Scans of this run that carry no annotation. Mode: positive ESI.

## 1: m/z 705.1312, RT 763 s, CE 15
231.2546(17)|232.9000(18)|363.2532(17)|435.2643(17)|438.7292(16)|441.2818(18)|445.1555(29)|511.4746(24)|579.4075(21)|705.1248(100)

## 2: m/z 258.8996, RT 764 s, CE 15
106.0528(38)|147.0951(100)|151.1097(53)|171.0921(40)|174.1270(58)|176.1465(42)|221.1293(80)|221.1417(47)|221.1629(40)|228.7495(60)

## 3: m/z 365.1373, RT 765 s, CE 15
166.0846(88)|175.0084(58)|178.0831(62)|211.1495(77)|236.0927(100)|292.0885(58)|326.9657(58)

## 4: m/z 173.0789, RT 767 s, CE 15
100.0547(62)|115.0894(100)|127.0031(83)|136.0206(85)|136.0990(77)|136.1277(70)|149.1120(67)|151.0263(82)|152.9230(75)|158.1020(77)

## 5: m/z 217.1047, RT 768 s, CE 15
115.0554(40)|128.0677(47)|134.0908(45)|134.0946(46)|143.0707(78)|158.0985(36)|172.0886(36)|188.9240(38)|200.1167(62)|217.1051(100)

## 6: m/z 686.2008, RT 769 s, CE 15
208.0329(89)|221.0831(78)|341.0159(56)|341.0223(100)|343.0107(69)|357.0683(81)|429.0919(70)|431.0857(74)|652.6407(69)|686.2015(67)

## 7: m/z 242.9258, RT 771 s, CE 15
106.9548(69)|110.1044(64)|128.8391(100)|141.9230(50)|168.9487(79)|176.0970(54)|182.0430(56)|188.0807(60)|221.8943(67)|224.2288(64)

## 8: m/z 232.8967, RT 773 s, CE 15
130.0639(44)|143.0891(42)|147.0934(100)|162.0891(63)|175.1266(46)|176.1462(87)|188.1430(40)|190.0973(44)|193.1464(44)|202.1571(44)

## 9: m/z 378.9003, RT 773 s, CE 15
112.8949(69)|192.0345(56)|207.1108(100)|225.2001(53)|255.2336(42)|284.1715(51)|306.2744(42)|313.0355(47)|323.1423(70)|360.2340(47)

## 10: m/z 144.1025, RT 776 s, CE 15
103.9553(37)|105.9526(64)|105.9568(31)|117.0579(70)|131.0630(41)|144.1005(100)

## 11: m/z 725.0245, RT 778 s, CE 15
138.1366(6)|234.8954(8)|388.2731(8)|570.6695(7)|685.4176(24)|685.4421(100)|686.4211(18)|686.4363(20)|686.4474(10)|725.0237(7)

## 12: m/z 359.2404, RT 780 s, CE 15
138.9780(7)|158.9598(3)|164.9228(3)|242.2816(3)|246.3086(3)|268.3042(4)|275.9965(5)|318.1360(3)|353.6907(4)|359.2397(100)

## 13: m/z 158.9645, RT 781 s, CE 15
117.0476(54)|121.0750(100)|122.0831(54)|144.0804(57)|157.0734(54)

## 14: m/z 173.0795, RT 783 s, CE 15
103.0496(65)|106.0042(58)|109.9517(51)|132.1023(100)|143.0772(76)|152.0540(53)|160.1604(65)|163.0557(76)|166.8002(58)|169.0202(58)

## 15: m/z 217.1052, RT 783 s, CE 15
109.0095(100)|134.0742(85)|136.0900(88)|142.0504(85)|148.0985(56)|148.1101(76)|160.1110(62)|164.1078(68)|185.2139(56)|215.0931(71)

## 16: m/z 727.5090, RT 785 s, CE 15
182.8768(4)|189.1823(3)|440.2050(3)|557.8613(4)|568.0482(3)|602.2923(3)|629.8880(7)|644.4259(4)|690.7419(5)|727.5073(100)

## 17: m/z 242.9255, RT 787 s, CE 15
127.0936(82)|145.0901(100)|148.8745(79)|155.1334(75)|174.1879(66)|186.8744(64)|187.0656(70)|196.0005(89)|202.7989(71)|232.0084(82)

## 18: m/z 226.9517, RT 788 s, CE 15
143.0878(50)|148.0877(100)|152.8852(71)|159.0994(48)|163.8930(52)|172.0875(44)|190.1183(65)|194.0499(58)|214.1134(46)|219.1367(46)

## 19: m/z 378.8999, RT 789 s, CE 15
170.1019(35)|245.1162(31)|254.1398(47)|254.9638(31)|351.3085(100)

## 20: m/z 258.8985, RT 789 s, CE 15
137.0804(94)|143.0513(45)|148.0751(86)|159.0822(59)|167.0760(100)|175.1032(80)|189.0275(53)|219.1278(47)|221.1699(63)|242.1492(52)

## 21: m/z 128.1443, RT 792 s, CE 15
100.1144(100)

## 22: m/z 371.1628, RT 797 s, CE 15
159.1199(59)|212.1081(24)|217.1075(29)|261.0733(32)|262.9812(37)|287.1455(25)|298.8650(32)|327.1707(34)|333.0886(27)|371.1612(100)

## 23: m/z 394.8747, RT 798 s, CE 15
124.9245(30)|148.0888(69)|172.0856(33)|200.8584(34)|231.1398(36)|253.0500(31)|254.1368(40)|261.1483(31)|271.1672(100)|341.1685(46)

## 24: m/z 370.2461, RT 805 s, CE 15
115.9098(57)|116.8789(59)|125.0828(67)|140.9193(75)|160.9173(100)|188.9914(88)|214.9177(83)|232.8748(66)|301.8346(59)|323.2852(75)

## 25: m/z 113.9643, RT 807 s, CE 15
101.1410(87)|101.9488(97)|104.1117(77)|104.9426(100)|106.0293(77)

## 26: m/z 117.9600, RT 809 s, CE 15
118.0693(100)|118.0881(37)

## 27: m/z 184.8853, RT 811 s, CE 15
100.9543(21)|101.9499(100)|102.9528(28)|104.9567(32)|105.9435(37)|111.8615(22)|112.9471(20)|118.0006(21)|143.8634(21)|178.0372(38)

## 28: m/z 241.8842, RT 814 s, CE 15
103.0571(64)|114.9511(71)|140.8886(67)|156.8912(82)|159.0567(68)|172.9893(79)|196.0951(68)|199.8557(100)|202.8487(64)|216.1015(75)

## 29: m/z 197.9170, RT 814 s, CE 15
110.9726(100)|116.9764(37)|130.0707(46)|165.9824(35)|181.1147(41)|188.8547(30)

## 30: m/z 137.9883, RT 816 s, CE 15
103.2462(72)|116.2099(40)|118.1707(96)|126.7849(61)|128.0332(64)|129.9644(62)|134.4625(47)|135.7480(100)|135.8347(45)

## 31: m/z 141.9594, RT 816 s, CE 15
100.0474(78)|102.9550(61)|114.0542(78)|128.0568(100)|129.8971(78)

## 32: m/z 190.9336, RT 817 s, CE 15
107.0487(77)|115.9691(100)|121.9593(38)|132.9034(27)|135.1041(87)|175.1380(31)|177.0927(54)

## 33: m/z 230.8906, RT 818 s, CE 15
115.9551(16)|130.9109(21)|132.8666(17)|132.9034(100)|134.8937(22)|136.0602(19)|142.9261(17)|150.9117(24)|150.9154(20)|189.9446(24)

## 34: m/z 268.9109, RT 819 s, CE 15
109.0936(85)|112.0708(37)|113.9633(35)|124.9398(38)|132.9043(58)|146.9221(100)|158.8937(40)|166.9303(88)|230.2097(66)|246.8941(44)

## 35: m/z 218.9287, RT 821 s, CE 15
115.0555(46)|118.9215(84)|120.9548(100)|129.0695(46)|136.9339(41)|137.9877(35)|143.0730(84)|159.9585(46)|172.8649(30)|188.8885(34)

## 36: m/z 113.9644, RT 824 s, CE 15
106.2891(29)|106.8270(24)|108.8203(100)|111.3099(44)

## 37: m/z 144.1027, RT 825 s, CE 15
100.0340(23)|144.1006(100)

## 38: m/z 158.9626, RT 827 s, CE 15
103.1095(33)|117.9638(36)|130.9680(39)|131.0999(48)|147.1251(36)|152.9491(100)

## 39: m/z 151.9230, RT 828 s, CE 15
102.5982(11)|108.0456(12)|113.9641(100)|114.4120(9)|148.1168(28)

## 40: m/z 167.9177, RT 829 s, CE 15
112.9553(54)|113.9641(30)|116.9314(40)|125.9544(68)|152.0136(56)|152.0566(36)|152.0621(100)

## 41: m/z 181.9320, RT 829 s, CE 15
100.9623(100)|102.9565(86)|113.0307(86)|139.9834(67)|145.0667(71)|171.8603(71)

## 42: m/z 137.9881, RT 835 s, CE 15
104.3769(100)|113.5818(52)|114.9996(52)|116.2471(69)|126.6521(69)|128.8961(72)|129.6217(59)|133.1265(100)

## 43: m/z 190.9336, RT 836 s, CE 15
118.9218(31)|131.9103(32)|137.0968(25)|148.9196(39)|150.9161(100)|161.8690(24)|168.9265(37)

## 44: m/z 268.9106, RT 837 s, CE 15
119.8711(20)|132.9055(100)|133.9099(36)|143.8580(20)|148.9252(34)|149.9129(32)|166.9349(42)|172.8633(19)|192.9113(29)|193.9125(22)

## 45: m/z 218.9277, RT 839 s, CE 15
117.0259(17)|132.9041(40)|133.9107(41)|133.9156(29)|134.0624(100)|136.9313(42)|136.9372(27)|138.9650(24)|151.9225(32)|168.7937(60)

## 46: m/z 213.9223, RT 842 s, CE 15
101.9396(30)|116.9314(58)|132.9067(45)|134.0953(35)|134.8947(49)|143.9008(100)|151.0370(29)|158.9158(35)|168.9236(24)

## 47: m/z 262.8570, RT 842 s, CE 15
110.0709(22)|119.0609(17)|132.9047(58)|133.9114(86)|133.9154(76)|151.9211(100)|168.9119(17)|168.9236(14)|190.9325(17)|211.9244(26)

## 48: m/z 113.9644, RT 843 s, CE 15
106.7741(100)|109.6039(94)

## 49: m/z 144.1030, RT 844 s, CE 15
103.0060(12)|144.1013(100)

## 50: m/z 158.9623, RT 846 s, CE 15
119.0442(100)

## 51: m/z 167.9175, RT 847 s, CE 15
112.9524(22)|112.9576(100)|118.8510(24)|119.0585(33)|122.0795(24)|130.9641(46)|140.9989(18)|143.1581(19)|161.1091(22)|162.0111(37)

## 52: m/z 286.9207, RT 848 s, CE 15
111.8940(14)|157.9007(21)|207.8761(18)|209.8656(21)|209.8731(100)|210.8742(26)|210.8820(20)|227.8858(44)|245.8976(17)|250.9050(15)

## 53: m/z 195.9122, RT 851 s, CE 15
104.1254(43)|115.0506(76)|117.9333(45)|120.9528(100)|138.9560(48)|140.1351(48)|143.1005(71)|148.9758(64)|155.8885(90)|162.8190(45)

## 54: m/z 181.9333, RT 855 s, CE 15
100.9570(43)|103.1435(48)|110.1047(57)|124.8992(54)|141.9581(100)

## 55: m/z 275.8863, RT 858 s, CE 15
128.8739(45)|132.9037(63)|133.9122(100)|149.9077(43)|150.9175(53)|151.9228(45)|168.9227(41)|188.8831(38)|195.9140(38)|201.0473(95)

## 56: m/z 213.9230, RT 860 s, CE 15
100.9318(34)|116.9298(17)|118.9441(33)|133.9129(21)|134.8938(100)|135.9089(24)|151.0302(27)|168.9150(27)|180.9792(22)|208.8880(19)

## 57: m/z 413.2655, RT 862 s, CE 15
123.9998(86)|242.8547(47)|249.8344(100)|249.8406(70)|265.8345(67)|274.8033(56)|290.3106(55)|311.8353(98)|315.7842(76)|342.2916(59)

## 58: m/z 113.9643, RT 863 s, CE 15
109.0854(100)

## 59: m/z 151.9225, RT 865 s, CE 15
113.9654(53)|114.9662(100)

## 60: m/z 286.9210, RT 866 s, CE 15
149.9069(11)|192.8722(29)|209.8721(100)|209.8775(63)|210.8726(16)|211.8749(17)|227.8833(38)|230.8693(11)|231.8158(17)|250.8960(13)

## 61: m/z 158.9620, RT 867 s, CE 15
103.0103(85)|116.5694(73)|131.5512(85)|141.2083(62)|144.2548(100)|154.8248(85)

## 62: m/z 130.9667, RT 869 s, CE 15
113.9651(100)|126.9609(94)

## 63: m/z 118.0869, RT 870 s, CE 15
118.0852(100)

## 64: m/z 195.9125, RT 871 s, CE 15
102.9411(69)|104.0578(72)|116.9770(83)|120.9548(76)|135.9008(83)|152.0518(72)|161.9469(100)|178.9043(93)|180.1306(93)|186.1064(97)

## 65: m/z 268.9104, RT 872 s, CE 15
132.9060(94)|149.9068(100)|149.9220(57)|150.9137(61)|150.9184(55)|156.8943(35)|180.9040(41)|190.8740(41)|191.9305(48)|198.8663(39)

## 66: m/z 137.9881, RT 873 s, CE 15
138.0093(100)

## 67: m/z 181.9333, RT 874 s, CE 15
108.0808(28)|112.1445(28)|112.9636(100)|124.8611(42)|144.9960(49)|149.9083(55)|153.1155(53)|174.9260(60)|176.1214(30)|176.9930(38)

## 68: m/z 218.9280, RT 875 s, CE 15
114.9714(34)|115.0530(32)|118.0824(34)|118.9187(27)|132.9084(100)|136.9315(30)|142.8770(45)|177.1588(38)|211.8717(50)|217.0849(38)

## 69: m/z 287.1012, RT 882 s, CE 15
132.9026(8)|167.9199(9)|192.8707(13)|193.8714(18)|209.8730(100)|210.8759(30)|211.8640(10)|212.8719(8)|212.8797(10)|227.8865(30)

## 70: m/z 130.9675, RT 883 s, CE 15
106.0649(82)|113.9647(42)|122.9964(100)

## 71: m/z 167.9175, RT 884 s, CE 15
112.9584(81)|145.5018(100)

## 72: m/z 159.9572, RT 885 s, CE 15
117.0431(100)

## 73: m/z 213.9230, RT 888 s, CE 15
101.9395(71)|118.9194(66)|132.9044(97)|133.0621(62)|134.8986(69)|155.8598(44)|167.9218(59)|185.9017(100)|194.9082(53)|209.8747(75)

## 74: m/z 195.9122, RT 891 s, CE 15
110.0737(32)|118.9203(43)|121.9880(58)|132.8440(81)|143.8433(36)|148.9677(57)|156.9668(52)|158.9597(38)|162.8667(100)|176.1807(54)

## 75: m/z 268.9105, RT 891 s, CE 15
148.9232(100)|149.9054(67)|150.9137(51)|151.9227(49)|157.8672(46)|165.0691(38)|184.9153(41)|184.9436(38)|187.8822(54)|192.8736(39)

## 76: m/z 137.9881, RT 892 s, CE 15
112.0002(76)|136.3878(100)|136.4143(43)

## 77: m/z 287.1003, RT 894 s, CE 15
132.9040(12)|192.8715(27)|209.8741(100)|210.8789(25)|211.8678(12)|217.9735(10)|227.8811(24)|227.8867(36)|229.8737(29)|287.0980(10)

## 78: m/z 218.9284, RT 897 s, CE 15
118.9211(96)|131.9166(31)|133.0773(41)|133.9112(75)|135.0811(30)|136.9298(72)|143.8569(30)|150.9160(100)|168.8787(91)|180.9858(42)

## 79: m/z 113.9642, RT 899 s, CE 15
114.0639(100)

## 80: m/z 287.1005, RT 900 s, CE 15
132.9019(20)|149.9094(10)|184.9404(11)|191.9306(8)|209.8732(100)|210.8708(9)|210.8781(27)|227.8867(27)|242.8733(15)|246.8972(10)

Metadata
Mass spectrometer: Waters SYNAPT G2-S
